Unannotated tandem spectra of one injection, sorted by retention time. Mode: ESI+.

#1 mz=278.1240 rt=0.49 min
201.046:100 242.141:10 260.155:9 260.143:5 128.107:3 173.052:3 81.071:3 98.095:2 235.112:2 140.109:2 159.094:2 116.107:2

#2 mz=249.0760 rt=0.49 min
110.028:100 110.021:45 205.102:43 147.095:38 152.081:38 100.039:36 145.064:28 149.020:26 204.106:25 124.085:24 148.044:24 128.032:23 111.052:22 132.032:21 157.094:21 116.070:18 132.038:18 150.029:18 159.092:17 145.072:17 231.110:15 119.083:15 159.060:15 149.032:15 204.116:14 131.073:14 144.086:13 186.101:13 158.106:13 82.033:13 105.054:13 165.107:13 99.014:13 99.061:12 140.068:12 146.081:12

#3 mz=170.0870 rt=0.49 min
110.097:100 153.037:17 96.045:17 93.070:14 91.052:14 81.070:13 77.043:11 123.016:11 108.046:9 124.079:9 153.116:9 97.072:8 80.052:8 155.069:7 134.055:7 95.063:6 120.013:6 134.061:6 123.009:6 168.086:6 91.067:5 109.061:5 152.046:5 95.070:4 137.082:4 97.036:4 98.092:4 107.092:4 124.095:4 142.069:4 69.033:4 121.006:4 134.071:4 135.986:4 77.036:4 82.066:4

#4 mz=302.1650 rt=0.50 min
102.090:100 123.117:22 200.139:18 100.082:18 200.117:16 96.089:16 114.086:15 103.093:14 144.059:13 109.075:13 137.065:12 175.131:12 214.087:12 128.112:11 212.127:11 112.078:10 137.114:10 158.124:10 106.069:10 81.069:9 214.141:9 127.994:9 109.036:9 240.123:9 97.064:9 124.120:9 166.056:9 135.063:8 187.028:8 123.077:8 200.857:8 228.109:8 284.197:8 114.094:8 184.066:7 122.098:7

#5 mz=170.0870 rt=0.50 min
110.098:100 79.054:54 96.045:32 81.070:30 103.064:21 87.010:17 69.045:15 106.028:13 123.010:13 84.050:12 107.044:12 82.072:12 79.060:11 77.043:9 106.075:9 111.040:8 124.074:8 152.035:8 125.040:7 110.031:7 124.040:7 97.025:7 97.052:6 98.094:6 127.067:6 111.100:6 115.059:6 86.058:6 95.086:6 112.076:6 81.064:5 93.061:5 93.995:5 99.093:5 111.077:5 121.061:5

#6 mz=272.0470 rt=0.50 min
128.147:100 114.094:84 156.073:84 111.047:76 227.087:73 151.003:65 226.089:63 185.081:59 112.078:57 144.069:54 208.076:45 170.095:44 128.074:43 83.053:42 145.173:42 213.090:38 226.098:34 134.061:34 213.080:34 146.083:34 255.096:33 128.108:32 244.093:32 114.062:30 194.884:30 136.059:29 105.076:27 162.096:27 68.046:25 131.083:24 182.151:24 211.113:24 110.978:23 112.115:23 186.958:23 200.117:23

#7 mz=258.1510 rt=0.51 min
114.093:100 212.072:22 96.080:16 100.075:16 115.095:10 200.077:10 72.082:10 213.161:9 178.124:7 111.046:6 206.122:6 100.109:6 241.085:6 84.076:5 158.068:5 114.055:5 91.053:4 116.074:4 112.114:4 156.103:4 197.085:4 185.077:4 115.066:4 138.063:3 98.044:3 138.983:3 84.086:3 213.092:3 216.050:3 107.088:3 178.090:3 183.109:3 145.137:3 158.054:3 172.138:3 72.038:3

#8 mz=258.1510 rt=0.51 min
114.096:100 114.089:82 96.084:58 115.094:21 110.060:20 100.084:20 100.075:16 107.053:15 97.067:14 111.043:13 212.080:13 178.124:12 206.118:12 155.078:11 208.862:11 84.045:10 200.072:10 72.080:9 97.063:9 162.137:9 65.044:8 216.093:7 90.054:7 69.075:7 175.092:7 182.060:7 55.054:7 128.987:6 159.126:6 241.092:6 213.086:6 166.048:5 240.042:5 128.069:5 143.090:5 166.095:5

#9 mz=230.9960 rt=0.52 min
214.146:100 132.066:31 114.060:25 72.045:17 114.052:13 83.088:6 85.034:6 93.077:5 185.079:4 85.029:4 86.060:4 111.042:4 114.094:4 151.064:4 196.131:4 167.061:3 100.076:3 150.088:3 154.084:3 87.062:3 98.104:3 108.085:3 133.066:3 84.046:2 81.070:2 196.102:2 141.065:2

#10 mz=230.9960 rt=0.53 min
214.145:100 85.031:50 132.064:39 114.055:30 214.157:19 83.087:14 111.045:12 132.074:11 72.050:7 168.100:7 142.081:5 112.044:5 86.058:5 185.104:5 185.075:4 186.122:4 72.044:4 135.109:4 98.973:3 131.047:3 124.099:3 139.098:3 143.014:3 82.982:3 176.111:3 142.137:2 83.039:2 96.070:2 141.072:2 68.051:2 72.037:2 83.095:2 84.047:2 130.903:2 135.037:2 138.055:2

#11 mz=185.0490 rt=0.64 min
139.075:100 97.033:13 110.054:12 110.046:11 156.067:11 98.965:10 167.088:9 84.082:7 120.954:7 97.056:7 100.978:7 107.072:6 122.074:6 154.070:6 141.015:6 141.021:6 112.076:5 140.088:5 104.051:5 126.999:5 167.043:5

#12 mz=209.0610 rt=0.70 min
164.097:100 147.097:81 133.079:61 133.073:44 83.003:40 149.077:38 192.070:34 131.064:33 111.046:24 192.090:24 147.088:24 146.084:23 121.078:22 120.083:21 108.043:19 109.075:19 191.094:19 157.045:19 149.069:18 148.096:16 121.041:16 119.015:14 135.093:13 163.090:13 164.108:13 182.111:12 71.017:12 97.974:12 192.114:12 133.088:11 181.132:11 150.078:10 180.096:10 149.063:9 123.071:9 145.030:9

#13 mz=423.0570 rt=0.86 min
244.155:100 231.023:30 286.187:23 167.121:9 235.004:8 154.971:8 232.019:8 100.959:7 86.097:6 159.034:6 243.040:6 213.010:6 109.030:5 262.163:5 231.008:5 162.077:5 234.971:5 260.152:5 185.960:4 262.173:4 336.932:4 83.085:4 97.032:4 172.975:4 176.945:4 388.189:4

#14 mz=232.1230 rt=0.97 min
214.145:100 132.063:54 114.055:31 215.148:20 72.043:19 60.048:17 85.032:16 87.068:15 215.160:14 132.073:13 83.085:12 84.047:12 172.124:9 196.038:8 72.048:8 160.043:8 114.065:8 83.091:6 142.125:6 85.026:6 115.040:6 73.047:5 128.068:5 117.042:5 153.007:5 168.945:5 133.069:5 146.084:4 168.099:4 190.091:4 55.057:4 84.095:4 128.036:4 71.951:4 121.024:4 79.058:4

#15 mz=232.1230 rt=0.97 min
214.148:100 114.052:40 114.060:25 132.060:18 132.068:16 72.049:14 85.031:14 215.147:13 133.072:8 83.084:7 113.049:6 145.015:5 150.922:4 140.073:4 83.090:4 72.038:4 110.976:4 81.067:4 86.061:4 214.042:4 112.071:4 104.071:4 214.086:4 57.035:3 72.043:3 136.079:3 96.996:3 124.041:3 197.009:3 87.044:3 94.067:3 172.100:3 179.120:3

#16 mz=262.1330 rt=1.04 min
244.154:100 144.067:20 226.142:18 96.044:15 97.031:15 112.114:11 97.025:11 130.051:8 127.043:7 162.081:6 142.133:5 130.044:5 97.038:5 130.992:4 101.118:4 162.073:4 115.041:3 83.090:3 113.023:3 152.108:3 84.051:3 102.058:3 166.124:3 245.160:3 83.084:2 81.029:2 131.026:2 127.037:2

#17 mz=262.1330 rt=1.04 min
244.154:100 144.066:27 112.111:18 97.028:14 96.046:12 115.038:11 162.074:11 226.143:9 245.159:7 178.119:5 84.045:5 98.062:5 130.051:5 140.972:5 127.041:5 83.085:5 226.153:4 138.073:4 55.053:3 117.052:3 130.060:3 163.073:3 162.083:3 115.049:2 145.047:2 182.125:2 227.147:2 82.023:2 102.054:2 129.010:2 188.077:2 262.133:2 127.050:2

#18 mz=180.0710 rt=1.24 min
135.103:100 134.098:27 120.085:27 135.111:19 162.090:14 136.107:10 122.098:9 136.113:6 79.059:6 120.078:5 121.088:5 126.975:4 107.072:4 121.081:4 107.054:4 139.049:4 121.094:3 151.958:3 139.057:3 162.077:3 92.056:2 106.063:2 119.067:2 135.056:2 178.073:2 77.042:2 93.070:2 98.960:2 55.947:2 93.058:2 94.962:2 134.027:2 80.050:2 122.089:2 123.090:2 135.033:2

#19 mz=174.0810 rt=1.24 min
146.062:100 130.064:67 53.003:20 80.067:16 131.070:15 129.055:14 131.061:14 81.069:14 103.058:14 98.104:9 111.043:9 157.112:7 80.992:6 147.063:6 138.126:6 91.058:5 60.984:5 103.049:5 117.057:5 121.036:5 77.039:5 128.046:5 111.050:5 116.048:5 128.061:5

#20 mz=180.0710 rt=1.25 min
135.104:100 120.082:21 134.099:12 162.091:11 121.084:9 136.105:8 121.093:7 77.043:4 122.096:4 109.058:4 141.075:4 106.061:4 117.039:3 134.089:3 152.069:3 107.052:2 132.081:2 79.056:2

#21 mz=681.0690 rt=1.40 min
489.029:100 489.050:16 467.065:12 489.005:12 543.959:10 199.088:8 480.040:5 490.022:5 434.034:5 451.078:5 490.967:5

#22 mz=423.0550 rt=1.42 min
231.021:100 244.160:30 213.007:29 244.146:16 187.022:9 115.007:8 252.968:7 154.961:7 187.032:6 232.033:6 337.091:5 319.090:4 110.983:4 96.044:4 259.110:4 406.208:4 406.193:4 336.873:3 249.996:3 85.029:3 237.041:3 169.025:3 347.021:2 364.801:2 232.014:2 289.048:2 329.023:2 115.908:2 133.017:2 213.028:2 100.112:2 154.971:2

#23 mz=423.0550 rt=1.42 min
231.016:100 244.156:30 213.007:26 187.027:22 154.964:21 406.213:9 100.108:7 107.055:7 187.038:6 115.014:6 406.228:6 244.170:6 133.013:5 262.168:5 228.159:4 406.170:4 208.025:3 339.179:3 270.987:3 344.081:3 192.072:3 335.174:3 347.040:3 325.228:3 277.047:3 388.194:3 110.971:2 271.967:2 329.020:2 100.114:2 110.982:2 155.968:2 281.004:2 289.066:2 406.195:2 112.053:2

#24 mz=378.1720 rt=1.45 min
279.095:100 100.117:21 280.104:16 201.055:13 232.157:12 214.922:10 296.110:9 253.010:8 118.087:8 231.022:7 154.951:7 238.924:7 132.973:6 147.090:6 191.103:6 333.940:6 132.068:5 180.105:5 211.959:5 227.064:5 254.117:5 291.114:5 142.051:5 186.921:5 252.995:5 259.015:5 261.047:5 273.929:5 83.081:5 158.064:5 280.091:5 360.125:5

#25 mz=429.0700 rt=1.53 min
237.034:100 219.022:24 238.033:11 219.031:10 255.040:6 223.892:4 160.977:3 313.078:3 121.023:3 268.155:2 100.117:2 239.020:2 370.968:2 220.033:2 244.149:2

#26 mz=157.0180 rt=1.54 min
111.046:100 111.052:30 83.053:11 81.073:7 109.027:6 99.007:5 126.970:5

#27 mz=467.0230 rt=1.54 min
274.986:100 449.036:53 134.049:9 373.031:9 292.948:9 252.991:8 293.825:8 432.196:8 450.056:8 258.968:8 100.120:7 447.045:7 253.003:6 293.989:6 373.981:6 450.028:6 270.037:6 293.849:6 253.011:6 279.830:6 321.918:6 273.084:5 276.135:5 216.933:5 356.039:5 219.031:5 237.031:5 240.922:5 386.931:5

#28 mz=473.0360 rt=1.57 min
259.016:100 237.036:85 396.998:39 281.000:38 241.008:26 259.028:25 455.054:23 219.032:19 397.008:15 219.020:14 473.040:14 357.046:12 384.782:11 348.075:10 354.998:9 100.121:9 253.020:9 325.028:9 100.116:8 238.044:8 299.012:7 234.077:7 274.987:6 340.127:6 299.001:6 386.906:6 154.968:6 278.984:6 456.026:6 300.008:5 320.988:5

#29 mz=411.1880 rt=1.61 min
100.113:100 250.969:19 83.087:13 101.119:9 229.005:9 149.068:8 365.069:7 174.016:6 237.083:6 357.970:5 55.051:5 213.010:5 90.977:5 292.995:5 295.011:5 305.963:5 332.136:5

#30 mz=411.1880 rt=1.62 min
100.112:100 163.044:13 84.092:11 200.062:11 257.012:10 384.048:10 185.044:9 357.092:8 192.063:7 284.887:7 83.088:6 90.054:6 163.943:6 331.057:6 71.059:5 189.009:5 240.067:5 249.064:5 404.024:5

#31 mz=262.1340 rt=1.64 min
244.155:100 144.065:19 226.141:14 112.114:11 115.039:9 97.027:9 127.040:9 97.034:8 245.161:6 96.049:6 96.042:5 162.077:4 145.061:4 162.070:3 83.085:2 98.060:2 96.057:2

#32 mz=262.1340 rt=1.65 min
244.154:100 144.066:37 97.029:20 115.040:10 162.076:9 112.113:9 245.160:7 226.144:6 127.036:5 245.149:4 96.046:4 127.047:3 226.155:3 145.049:3 126.064:2 96.051:2

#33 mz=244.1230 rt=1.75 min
97.030:100 144.069:36 81.036:20 144.062:16 98.060:15 127.040:13 100.083:12 110.095:11 115.044:10 145.079:9 85.034:9 83.090:8 115.037:8 83.084:8 96.045:8 69.035:7 112.109:7 97.072:7 69.073:6 83.078:6 103.040:5 127.047:5 98.051:5 57.038:5 69.010:4 86.097:4 100.036:4 199.046:4 226.146:4 55.937:4 201.078:4 226.138:4 55.058:4 134.096:4 112.117:4 181.020:4

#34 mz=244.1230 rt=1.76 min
97.028:100 144.067:67 83.087:33 127.036:32 84.043:30 226.149:24 145.075:19 112.119:18 112.109:17 115.043:15 83.092:14 55.060:14 100.120:14 162.073:13 115.036:12 162.081:12 53.039:12 96.048:12 126.057:11 55.056:11 98.099:11 110.099:11 70.049:9 98.071:8 116.038:8 198.054:8 102.059:8 111.101:7 91.052:7 142.129:7 167.050:7 124.108:7 140.909:7 182.112:7 109.022:7 136.988:7

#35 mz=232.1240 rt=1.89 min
214.146:100 114.056:49 132.065:26 85.029:14 83.091:11 132.076:10 215.153:9 72.043:8 83.084:5 81.077:4 111.048:4 55.058:4 215.140:4 142.125:4 104.040:4 150.078:4 84.051:3 85.036:3 112.109:3 115.063:3 133.063:3 112.123:3 104.027:3 94.037:3 97.035:3 169.113:3 72.048:2 102.056:2 112.077:2 196.145:2 60.047:2 116.051:2 117.001:2 175.074:2 84.089:2 86.065:2

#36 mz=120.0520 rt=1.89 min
103.055:100 77.039:89 91.055:42 77.045:23 102.047:18 106.859:5 93.058:5 117.058:4 93.072:4 65.042:4 92.065:2 104.053:2

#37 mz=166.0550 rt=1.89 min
103.056:100 120.081:83 84.959:28 84.966:20 93.071:13 91.054:10 77.039:10 119.076:9 79.060:8 91.064:7 77.043:7 102.049:5 78.051:5 107.079:3 104.056:3 94.063:2

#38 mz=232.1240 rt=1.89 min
214.145:100 114.058:48 132.068:35 72.043:19 74.067:13 196.137:11 83.085:10 83.090:10 215.149:9 55.057:9 115.041:9 85.030:8 83.078:6 82.013:5 215.158:5 113.964:5 112.110:4 55.053:4 96.050:4 104.040:3 151.019:3 60.051:3 96.045:3 102.062:3 128.069:3 145.030:3 86.060:3 164.901:2 57.012:2 85.050:2 81.035:2 133.067:2 100.117:2 136.111:2 61.051:2 95.089:2

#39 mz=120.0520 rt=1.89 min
77.040:100 91.056:68 103.053:62 103.061:32 78.045:7 102.043:6 102.051:5 118.057:4 65.042:3 118.063:2 104.063:2

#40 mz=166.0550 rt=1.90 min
103.056:100 120.082:49 84.962:24 77.040:19 104.061:10 121.087:7 91.052:5 93.067:5 91.057:5 137.051:4 79.054:4 84.971:4 118.066:3 80.051:3 119.075:2 107.055:2 118.061:2

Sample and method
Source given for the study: cover crops
Preparation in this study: Root exudates analyzed by UPLC coupled to Xevo G2-XS Q-TOF mass spectrometer in fast DDA mode.
Sample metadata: material: root exudate
Study: CoverCrop RootExudates LCMS/MS DDA
MassIVE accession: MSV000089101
